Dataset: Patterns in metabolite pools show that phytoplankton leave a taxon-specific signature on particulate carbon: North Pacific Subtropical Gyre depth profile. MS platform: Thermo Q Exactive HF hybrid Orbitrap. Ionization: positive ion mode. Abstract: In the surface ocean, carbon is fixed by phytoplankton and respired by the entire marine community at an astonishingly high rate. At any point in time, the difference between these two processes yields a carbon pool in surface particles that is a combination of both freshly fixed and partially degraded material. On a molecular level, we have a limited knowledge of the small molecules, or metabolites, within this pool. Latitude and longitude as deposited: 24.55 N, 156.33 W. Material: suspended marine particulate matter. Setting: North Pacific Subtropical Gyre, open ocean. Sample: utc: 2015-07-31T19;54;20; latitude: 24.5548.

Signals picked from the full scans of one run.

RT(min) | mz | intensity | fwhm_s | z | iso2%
1.61 | 273.095 | 6.4e4 | 4 | - | -
1.61 | 287.110 | 5.8e4 | 4 | - | -
1.61 | 201.073 | 5.1e4 | 9 | - | -
1.61 | 347.132 | 1.0e5 | 3 | - | -
1.62 | 294.145 | 2.1e5 | 4 | - | -
1.63 | 237.124 | 5.5e5 | 4 | 1 | -
1.63 | 283.175 | 4.2e5 | 3 | 1 | -
1.63 | 328.233 | 2.4e5 | 3 | - | -
1.63 | 300.202 | 1.9e5 | 3 | - | -
1.63 | 195.075 | 5.6e4 | 2 | - | -
1.63 | 216.049 | 5.6e4 | 2 | - | -
1.64 | 228.073 | 6.4e4 | 2 | - | -
1.64 | 214.064 | 5.5e4 | 16 | - | -
1.65 | 319.137 | 9.8e4 | 3 | - | -
1.65 | 124.041 | 5.8e5 | 16 | - | -
1.65 | 267.134 | 2.4e5 | 4 | 1 | -
1.65 | 155.993 | 4.7e4 | 5 | - | -
1.66 | 110.522 | 5.3e4 | 11 | - | -
1.67 | 123.056 | 2.0e5 | 6 | - | -
1.67 | 349.147 | 8.3e4 | 6 | - | -
1.67 | 259.116 | 1.2e5 | 3 | - | -
1.67 | 302.196 | 9.7e4 | 3 | - | -
1.67 | 249.674 | 6.2e4 | 3 | - | -
1.68 | 373.245 | 7.1e4 | 7 | - | -
1.68 | 157.086 | 4.8e4 | 2 | - | -
1.68 | 295.129 | 2.1e5 | 6 | - | -
1.69 | 194.140 | 5.8e4 | 4 | - | -
1.69 | 118.069 | 6.0e4 | 82 | - | -
1.69 | 155.994 | 4.3e4 | 3 | - | -
1.70 | 281.150 | 2.4e5 | 4 | - | -
1.70 | 96.053 | 1.9e5 | 149 | - | -
1.70 | 279.138 | 5.7e4 | 5 | - | -
1.70 | 169.067 | 4.5e4 | 9 | - | -
1.70 | 258.170 | 4.3e4 | 4 | - | -
1.70 | 159.031 | 1.5e5 | 150 | - | -
1.70 | 214.115 | 6.2e4 | 64 | - | -
1.70 | 228.105 | 4.3e4 | 76 | - | -
1.72 | 324.156 | 6.1e4 | 7 | - | -
1.72 | 214.064 | 6.7e4 | 36 | - | -
1.73 | 216.096 | 1.6e5 | 43 | - | -
1.73 | 155.993 | 4.7e4 | 2 | - | -
1.74 | 245.136 | 6.1e4 | 4 | - | -
1.74 | 204.136 | 4.9e4 | 2 | - | -
1.74 | 109.029 | 5.0e5 | 1 | - | -
1.74 | 99.045 | 3.8e5 | 1 | - | -
1.74 | 145.050 | 3.7e5 | 1 | - | -
1.74 | 129.055 | 2.9e5 | 1 | - | -
1.74 | 124.040 | 2.7e5 | 1 | - | -
1.74 | 115.039 | 2.3e5 | 1 | - | -
1.74 | 151.097 | 2.3e5 | 1 | - | -
1.74 | 231.116 | 1.4e5 | 1 | - | -
1.74 | 159.011 | 1.4e5 | 3 | - | -
1.74 | 141.055 | 9.7e4 | 3 | - | -
1.74 | 153.091 | 8.6e4 | 39 | - | -
1.74 | 139.076 | 8.3e4 | 112 | - | -
1.74 | 117.055 | 8.0e4 | 2 | - | -
1.74 | 157.086 | 7.6e4 | 2 | - | -
1.74 | 172.153 | 6.4e4 | 52 | - | -
1.74 | 187.060 | 5.6e4 | 3 | - | -
1.74 | 155.070 | 5.5e4 | 49 | - | -
1.74 | 137.060 | 5.3e4 | 57 | - | -
1.74 | 181.122 | 4.8e4 | 108 | - | -
1.74 | 134.064 | 4.3e4 | 11 | - | -
1.75 | 217.089 | 1.8e5 | 155 | - | -
1.76 | 142.052 | 7.9e4 | 12 | - | -
1.76 | 333.192 | 5.3e4 | 4 | - | -
1.76 | 180.575 | 8.2e4 | 7 | - | -
1.77 | 218.139 | 7.9e4 | 3 | - | -
1.77 | 167.100 | 4.2e4 | 3 | - | -
1.78 | 363.163 | 5.7e4 | 3 | - | -
1.78 | 215.125 | 2.5e5 | 6 | 1 | -
1.79 | 114.074 | 4.7e5 | 3 | - | -
1.81 | 228.123 | 1.3e5 | 3 | 2 | -
1.82 | 373.245 | 7.1e4 | 4 | - | -
1.82 | 130.159 | 1.3e5 | 3 | - | -
1.82 | 279.138 | 5.9e4 | 4 | - | -
1.83 | 343.187 | 7.3e4 | 7 | - | -
1.84 | 111.045 | 5.4e5 | 1 | - | -
1.84 | 109.029 | 3.5e5 | 2 | - | -
1.84 | 210.998 | 7.9e4 | 9 | - | -
1.84 | 143.034 | 6.7e4 | 2 | - | -
1.84 | 157.086 | 5.1e4 | 2 | - | -
1.84 | 180.575 | 5.1e4 | 12 | - | -
1.84 | 393.214 | 4.8e4 | 4 | - | -
1.85 | 141.047 | 2.1e5 | 2 | - | -
1.85 | 334.685 | 6.1e4 | 3 | - | -
1.85 | 294.145 | 4.7e4 | 4 | - | -
1.85 | 133.076 | 4.5e4 | 3 | - | -
1.86 | 259.100 | 5.8e5 | 3 | 1 | 5
1.86 | 197.081 | 2.0e5 | 4 | 1 | -
1.86 | 157.086 | 4.8e4 | 4 | - | -
1.86 | 401.288 | 4.7e4 | 3 | - | -
1.87 | 422.204 | 4.7e4 | 3 | - | -
1.88 | 419.153 | 5.2e4 | 4 | - | -
1.89 | 385.111 | 1.3e5 | 3 | - | -
1.89 | 407.093 | 8.1e4 | 3 | - | -
1.89 | 222.663 | 4.4e4 | 6 | - | -
1.90 | 401.251 | 5.4e4 | 3 | - | -
1.90 | 258.182 | 5.2e4 | 3 | - | -
1.90 | 170.985 | 4.3e4 | 122 | - | -
1.91 | 124.041 | 3.4e5 | 9 | - | -
1.91 | 110.522 | 6.4e4 | 11 | - | -
1.92 | 333.156 | 6.2e4 | 3 | - | -
1.92 | 325.140 | 6.0e4 | 4 | - | -
1.92 | 208.116 | 4.1e5 | 3 | 1 | -
1.92 | 192.093 | 6.1e4 | 3 | - | -
1.93 | 191.090 | 5.0e5 | 3 | 1 | -
1.93 | 259.115 | 1.3e5 | 3 | - | -
1.93 | 130.065 | 9.1e4 | 4 | - | -
1.93 | 237.087 | 5.7e4 | 3 | - | -
1.93 | 218.139 | 5.5e4 | 4 | - | -
1.93 | 146.060 | 2.5e5 | 4 | - | -
1.93 | 227.079 | 1.6e5 | 3 | - | -
1.93 | 159.092 | 1.2e5 | 3 | - | -
1.93 | 132.081 | 7.6e4 | 4 | - | -
1.93 | 249.061 | 6.1e4 | 3 | - | -
1.93 | 221.092 | 5.1e4 | 3 | - | -
1.93 | 170.060 | 4.9e4 | 3 | - | -
1.93 | 157.086 | 4.5e4 | 5 | - | -
1.94 | 144.081 | 1.1e5 | 3 | - | -
1.94 | 158.084 | 4.5e4 | 3 | - | -
1.95 | 181.103 | 4.4e4 | 3 | - | -
1.96 | 361.199 | 8.9e4 | 3 | - | -
1.96 | 359.229 | 4.6e4 | 5 | - | -
1.96 | 223.094 | 4.5e4 | 4 | - | -
1.97 | 159.113 | 5.0e4 | 118 | - | -
1.97 | 115.039 | 2.5e5 | 1 | - | -
1.97 | 145.050 | 2.5e5 | 1 | - | -
1.97 | 97.029 | 9.9e4 | 1 | - | -
1.97 | 177.055 | 6.5e4 | 2 | - | -
1.98 | 136.062 | 4.5e5 | 1 | - | -
1.98 | 113.024 | 3.5e5 | 1 | - | -
1.98 | 143.034 | 1.0e5 | 2 | - | -
1.98 | 176.972 | 9.3e4 | 173 | - | -
1.98 | 517.755 | 8.5e4 | 5 | 2 | -
1.98 | 183.102 | 6.1e4 | 10 | - | -
1.98 | 318.203 | 8.9e4 | 5 | - | -
1.98 | 180.575 | 5.0e4 | 2 | - | -
1.99 | 186.957 | 7.6e4 | 241 | - | -
1.99 | 345.214 | 7.5e4 | 5 | - | -
1.99 | 110.522 | 6.2e4 | 6 | - | -
1.99 | 229.658 | 4.5e4 | 4 | - | -
1.99 | 246.170 | 4.4e4 | 5 | - | -
2.00 | 518.005 | 7.5e4 | 6 | - | -
2.00 | 173.081 | 5.4e4 | 5 | - | -
2.01 | 343.714 | 1.3e5 | 3 | 2 | -
2.01 | 259.116 | 7.8e4 | 3 | - | -
2.01 | 415.231 | 4.4e4 | 3 | - | -
2.03 | 193.013 | 6.1e4 | 3 | - | -
2.05 | 136.062 | 6.2e5 | 5 | - | -
2.05 | 302.208 | 1.1e5 | 4 | - | -
2.05 | 288.192 | 7.3e4 | 7 | - | -
2.05 | 347.132 | 5.5e4 | 4 | - | -
2.05 | 142.053 | 4.9e4 | 2 | - | -
2.05 | 273.095 | 4.5e4 | 3 | - | -
2.06 | 127.050 | 1.8e5 | 23 | - | -
2.07 | 308.161 | 4.7e4 | 5 | - | -
2.07 | 150.085 | 5.8e4 | 5 | - | -
2.08 | 317.121 | 2.3e5 | 7 | 1 | -
2.08 | 340.197 | 7.2e4 | 5 | - | -
2.09 | 327.202 | 1.8e5 | 3 | 1 | 13
2.09 | 356.228 | 1.5e5 | 4 | - | -
2.09 | 372.260 | 1.0e5 | 3 | - | -
2.09 | 349.184 | 2.7e5 | 3 | 1 | -
2.09 | 344.228 | 2.1e5 | 3 | 1 | -
2.09 | 328.197 | 1.5e5 | 5 | 1 | -
2.09 | 279.138 | 5.0e4 | 6 | - | -
2.10 | 263.143 | 1.1e5 | 6 | - | -
2.10 | 332.218 | 8.9e4 | 5 | - | -
2.10 | 218.139 | 5.7e4 | 2 | - | -
2.10 | 261.127 | 4.2e4 | 6 | - | -
2.11 | 311.170 | 1.3e5 | 3 | - | -
2.11 | 351.701 | 8.4e4 | 4 | - | -
2.12 | 298.097 | 6.3e5 | 3 | 1 | 5
2.12 | 314.092 | 2.0e5 | 3 | - | -
2.13 | 338.171 | 5.4e4 | 5 | - | -
2.15 | 393.174 | 5.8e4 | 8 | - | -
2.15 | 101.108 | 5.0e4 | 153 | - | -
2.15 | 227.089 | 4.7e4 | 2 | - | -
2.15 | 329.135 | 4.2e4 | 8 | - | -
2.15 | 109.029 | 5.1e5 | 1 | - | -
2.15 | 97.029 | 3.5e5 | 1 | - | -
2.15 | 99.045 | 3.2e5 | 1 | - | -
2.15 | 145.050 | 2.0e5 | 2 | - | -
2.15 | 129.055 | 1.5e5 | 1 | - | -
2.15 | 115.039 | 1.2e5 | 2 | - | -
2.15 | 177.055 | 4.9e4 | 16 | - | -
2.16 | 180.575 | 4.8e4 | 9 | - | -
2.16 | 368.182 | 4.6e4 | 5 | - | -
2.18 | 110.522 | 5.3e4 | 7 | - | -
2.20 | 227.176 | 1.2e5 | 4 | - | -
2.20 | 265.155 | 9.0e4 | 6 | - | -
2.21 | 236.666 | 4.6e4 | 4 | - | -
2.23 | 229.107 | 4.7e4 | 4 | - | -
2.24 | 326.511 | 5.2e4 | 5 | 3 | -
2.25 | 110.522 | 5.7e4 | 3 | - | -
2.25 | 271.115 | 1.6e5 | 3 | - | -
2.26 | 216.095 | 1.3e5 | 5 | - | -
2.30 | 245.186 | 6.1e5 | 6 | 1 | -
2.31 | 216.096 | 1.2e5 | 5 | - | -
2.31 | 136.062 | 4.7e5 | 9 | - | -
2.32 | 142.052 | 4.4e4 | 4 | - | -
2.34 | 147.100 | 2.6e5 | 1 | - | -
2.34 | 352.187 | 5.4e4 | 4 | - | -
2.35 | 110.522 | 6.6e4 | 5 | - | -
2.36 | 181.128 | 2.4e5 | 4 | - | -
2.36 | 166.136 | 2.1e5 | 3 | - | -
2.37 | 295.166 | 1.6e5 | 6 | 1 | -
2.37 | 164.101 | 1.1e5 | 4 | - | -
2.37 | 197.123 | 1.1e5 | 3 | - | -
2.37 | 133.086 | 6.3e4 | 4 | - | -
2.37 | 134.094 | 5.6e4 | 3 | - | -
2.37 | 163.117 | 4.9e4 | 3 | - | -
2.37 | 180.120 | 4.8e4 | 3 | - | -
2.37 | 164.126 | 1.3e5 | 3 | - | -
2.38 | 171.102 | 4.4e4 | 3 | - | -
2.40 | 110.522 | 5.8e4 | 3 | - | -
2.41 | 109.029 | 6.0e5 | 1 | - | -
2.41 | 123.056 | 5.6e5 | 1 | - | -
2.41 | 143.034 | 3.9e5 | 2 | - | -
2.41 | 129.055 | 3.4e5 | 1 | - | -
2.41 | 145.050 | 2.7e5 | 1 | - | -
2.41 | 124.040 | 2.5e5 | 1 | - | -
2.41 | 141.047 | 2.4e5 | 1 | - | -
2.41 | 115.039 | 2.0e5 | 1 | - | -
2.41 | 111.056 | 1.6e5 | 152 | - | -
2.41 | 96.045 | 1.4e5 | 1 | - | -
2.41 | 141.055 | 1.3e5 | 2 | - | -
2.41 | 126.055 | 1.1e5 | 1 | - | -
2.41 | 116.107 | 8.3e4 | 5 | - | -
2.41 | 168.066 | 6.0e4 | 6 | - | -
2.41 | 169.097 | 5.1e4 | 3 | - | -
2.41 | 153.066 | 4.8e4 | 72 | - | -
2.41 | 137.071 | 4.4e4 | 25 | - | -
2.41 | 151.092 | 4.3e4 | 8 | - | -
2.42 | 110.522 | 6.0e4 | 2 | - | -
2.44 | 265.155 | 3.3e5 | 6 | - | -
2.44 | 109.029 | 2.8e5 | 1 | - | -
2.45 | 266.158 | 4.9e4 | 6 | - | -
2.46 | 133.061 | 1.7e5 | 143 | - | -
2.46 | 130.061 | 1.0e5 | 145 | - | -
2.47 | 114.067 | 4.8e5 | 172 | - | -
2.48 | 110.522 | 5.7e4 | 3 | - | -
2.48 | 142.052 | 4.3e4 | 5 | - | -
2.49 | 202.180 | 1.0e5 | 4 | - | -
2.51 | 127.050 | 1.8e5 | 6 | - | -
2.51 | 216.094 | 1.3e5 | 29 | - | -
2.51 | 171.102 | 4.3e4 | 2 | - | -
2.52 | 216.096 | 1.5e5 | 32 | - | -
2.52 | 152.057 | 1.1e5 | 4 | - | -
2.53 | 127.050 | 1.6e5 | 3 | - | -
2.55 | 110.522 | 5.8e4 | 6 | - | -
2.55 | 245.186 | 5.3e5 | 6 | 1 | -
2.56 | 295.166 | 2.0e5 | 5 | 1 | -
2.56 | 159.077 | 7.6e4 | 131 | - | -
2.56 | 173.092 | 5.9e4 | 105 | - | -
2.56 | 211.119 | 5.5e4 | 146 | - | -
2.57 | 143.082 | 1.6e5 | 164 | - | -
2.57 | 248.051 | 7.1e4 | 148 | - | -
2.57 | 174.088 | 7.1e4 | 137 | - | -
2.59 | 96.081 | 1.2e5 | 151 | - | -
2.59 | 99.513 | 6.3e4 | 75 | - | -
2.60 | 113.024 | 4.5e5 | 1 | - | -
2.60 | 109.029 | 2.8e5 | 1 | - | -
2.63 | 110.522 | 5.2e4 | 3 | - | -
2.63 | 184.108 | 6.4e4 | 141 | - | -
2.64 | 90.948 | 4.3e4 | 114 | - | -
2.66 | 154.134 | 6.1e4 | 166 | - | -
2.67 | 292.130 | 7.0e4 | 5 | - | -
2.67 | 141.085 | 5.3e4 | 171 | - | -
2.68 | 141.047 | 2.6e5 | 3 | - | -
2.68 | 127.050 | 2.5e5 | 37 | - | -
2.68 | 137.065 | 4.9e4 | 5 | - | -
2.68 | 148.977 | 1.3e5 | 139 | - | -
2.71 | 113.024 | 5.1e5 | 2 | - | -
2.71 | 141.959 | 2.5e5 | 159 | - | -
2.71 | 159.969 | 2.2e5 | 112 | - | -
2.71 | 104.071 | 2.2e5 | 149 | - | -
2.71 | 143.034 | 2.0e5 | 2 | - | -
2.71 | 231.116 | 1.9e5 | 1 | - | -
2.71 | 103.051 | 1.7e5 | 155 | - | -
2.71 | 115.076 | 7.8e4 | 79 | - | -
2.71 | 171.102 | 5.4e4 | 8 | - | -
2.71 | 180.990 | 5.1e4 | 34 | - | -
2.71 | 200.038 | 4.7e4 | 2 | - | -
2.71 | 183.989 | 4.6e4 | 19 | - | -
2.72 | 287.190 | 1.5e5 | 4 | 2 | -
2.72 | 281.160 | 1.2e5 | 4 | - | -
2.73 | 356.192 | 4.4e5 | 6 | 1 | -
2.73 | 384.223 | 2.5e5 | 6 | 1 | -
2.73 | 303.142 | 1.7e5 | 4 | - | -
2.73 | 339.165 | 1.5e5 | 5 | 1 | -
2.73 | 298.186 | 9.6e4 | 4 | - | -
2.73 | 326.218 | 8.2e4 | 4 | - | -
2.73 | 110.522 | 6.9e4 | 7 | - | -
2.74 | 131.975 | 3.3e5 | 179 | - | -
2.74 | 111.045 | 3.3e5 | 1 | - | -
2.74 | 109.029 | 2.9e5 | 1 | - | -
2.74 | 115.039 | 1.3e5 | 1 | - | -
2.74 | 129.055 | 1.0e5 | 1 | - | -
2.75 | 214.115 | 5.7e4 | 6 | - | -
2.75 | 444.163 | 4.7e4 | 4 | - | -
2.78 | 262.119 | 7.3e4 | 5 | - | -
2.78 | 371.228 | 5.8e4 | 4 | - | -
2.79 | 388.255 | 9.6e4 | 5 | - | -
2.80 | 110.522 | 6.5e4 | 4 | - | -
2.81 | 295.166 | 1.4e5 | 5 | - | -
2.81 | 400.255 | 5.7e4 | 7 | - | -
2.81 | 161.056 | 5.4e4 | 119 | - | -
2.82 | 111.045 | 2.4e5 | 1 | - | -
2.82 | 377.179 | 1.5e5 | 7 | - | -
2.82 | 372.223 | 1.2e5 | 7 | - | -
2.82 | 355.197 | 8.0e4 | 7 | - | -
2.82 | 120.024 | 6.3e4 | 149 | - | -
2.82 | 128.043 | 4.4e4 | 5 | - | -
2.86 | 110.522 | 6.2e4 | 4 | - | -
2.88 | 170.129 | 5.3e4 | 142 | - | -
2.88 | 153.077 | 5.1e4 | 161 | - | -
2.88 | 177.087 | 4.4e4 | 110 | - | -
2.88 | 179.093 | 5.2e5 | 155 | - | -
2.88 | 127.087 | 3.7e5 | 165 | - | -
2.88 | 144.113 | 2.5e5 | 157 | - | -
2.88 | 115.087 | 2.5e5 | 157 | - | -
2.88 | 133.097 | 2.4e5 | 142 | - | -
2.88 | 137.082 | 2.4e5 | 169 | - | -
2.88 | 125.071 | 2.2e5 | 154 | - | -
2.88 | 116.082 | 2.1e5 | 172 | - | -
2.88 | 135.077 | 1.6e5 | 154 | - | -
2.88 | 155.093 | 1.2e5 | 154 | - | -
2.88 | 186.088 | 1.0e5 | 136 | - | -
2.88 | 329.135 | 9.1e4 | 5 | - | -
2.88 | 149.092 | 8.0e4 | 119 | - | -
2.88 | 168.077 | 7.1e4 | 128 | - | -
2.88 | 146.129 | 6.2e4 | 143 | - | -
2.88 | 175.072 | 5.8e4 | 104 | - | -
2.88 | 100.051 | 5.5e4 | 177 | - | -
2.88 | 161.092 | 5.5e4 | 127 | - | -
2.88 | 172.072 | 5.0e4 | 145 | - | -
2.88 | 120.056 | 4.6e4 | 140 | - | -
2.88 | 143.045 | 4.5e4 | 147 | - | -
2.89 | 129.103 | 2.0e5 | 172 | - | -
2.89 | 345.145 | 5.9e4 | 5 | - | -
2.89 | 176.103 | 4.3e4 | 145 | - | -
2.91 | 180.096 | 4.8e4 | 71 | - | -
2.92 | 260.222 | 1.2e5 | 4 | - | -
2.93 | 361.147 | 5.3e5 | 7 | 1 | -
2.93 | 134.045 | 1.3e5 | 119 | - | -
2.93 | 276.135 | 8.7e4 | 6 | - | -
2.93 | 110.522 | 5.7e4 | 7 | - | -
2.94 | 356.192 | 3.4e5 | 6 | 1 | -
2.94 | 384.223 | 2.8e5 | 7 | 1 | -
2.94 | 214.115 | 6.0e4 | 13 | - | -
2.94 | 163.072 | 1.1e5 | 121 | - | -
2.94 | 220.083 | 5.3e4 | 4 | - | -
2.95 | 145.050 | 3.1e5 | 2 | - | -
2.95 | 111.045 | 2.7e5 | 2 | - | -
2.95 | 339.165 | 2.2e5 | 7 | 1 | -
2.95 | 109.029 | 2.0e5 | 2 | - | -
2.95 | 128.107 | 1.8e5 | 189 | - | -
2.95 | 115.039 | 1.4e5 | 2 | - | -
2.95 | 216.096 | 1.3e5 | 8 | - | -
2.95 | 129.055 | 1.2e5 | 2 | - | -
2.95 | 169.123 | 7.5e4 | 9 | - | -
2.95 | 200.973 | 5.0e4 | 170 | - | -
2.95 | 171.077 | 4.9e4 | 111 | - | -
2.95 | 142.052 | 4.4e4 | 7 | - | -
2.95 | 117.066 | 5.0e5 | 158 | - | -
2.95 | 102.056 | 3.9e5 | 151 | - | -
2.95 | 100.087 | 3.7e5 | 172 | - | -
2.95 | 104.035 | 7.3e4 | 123 | - | -
2.95 | 102.067 | 6.7e4 | 113 | - | -
2.95 | 92.035 | 5.3e4 | 114 | - | -
2.96 | 113.024 | 4.6e5 | 2 | - | -
2.96 | 143.034 | 1.9e5 | 2 | - | -
2.96 | 132.077 | 5.7e4 | 76 | - | -
2.96 | 321.519 | 4.4e4 | 8 | - | -
2.96 | 266.160 | 3.1e5 | 4 | 1 | -
2.96 | 216.095 | 1.4e5 | 10 | - | -
2.97 | 294.191 | 6.1e5 | 4 | 1 | -
2.97 | 333.156 | 5.0e4 | 6 | - | -
2.98 | 99.045 | 3.6e5 | 4 | - | -
2.98 | 250.137 | 9.4e4 | 4 | - | -
2.98 | 214.064 | 5.6e4 | 10 | - | -
2.99 | 325.176 | 1.5e5 | 4 | 1 | -
2.99 | 188.103 | 8.9e4 | 129 | - | -
2.99 | 162.088 | 4.4e4 | 104 | - | -
3.00 | 255.232 | 5.9e4 | 166 | - | -
3.00 | 107.071 | 1.2e5 | 10 | - | -
3.00 | 208.191 | 8.7e4 | 5 | - | -
3.00 | 243.183 | 6.6e4 | 5 | 2 | -
3.00 | 151.091 | 6.0e4 | 4 | - | -
3.01 | 289.128 | 8.8e4 | 6 | - | -
3.02 | 150.085 | 1.9e5 | 6 | - | -
3.03 | 196.091 | 1.7e5 | 6 | - | -
3.03 | 218.073 | 7.1e4 | 5 | - | -
3.03 | 216.095 | 1.3e5 | 22 | - | -
3.03 | 184.540 | 4.6e4 | 19 | - | -
3.05 | 214.064 | 5.3e4 | 7 | - | -
3.06 | 142.098 | 5.8e5 | 169 | - | -
3.06 | 113.024 | 4.5e5 | 1 | - | -
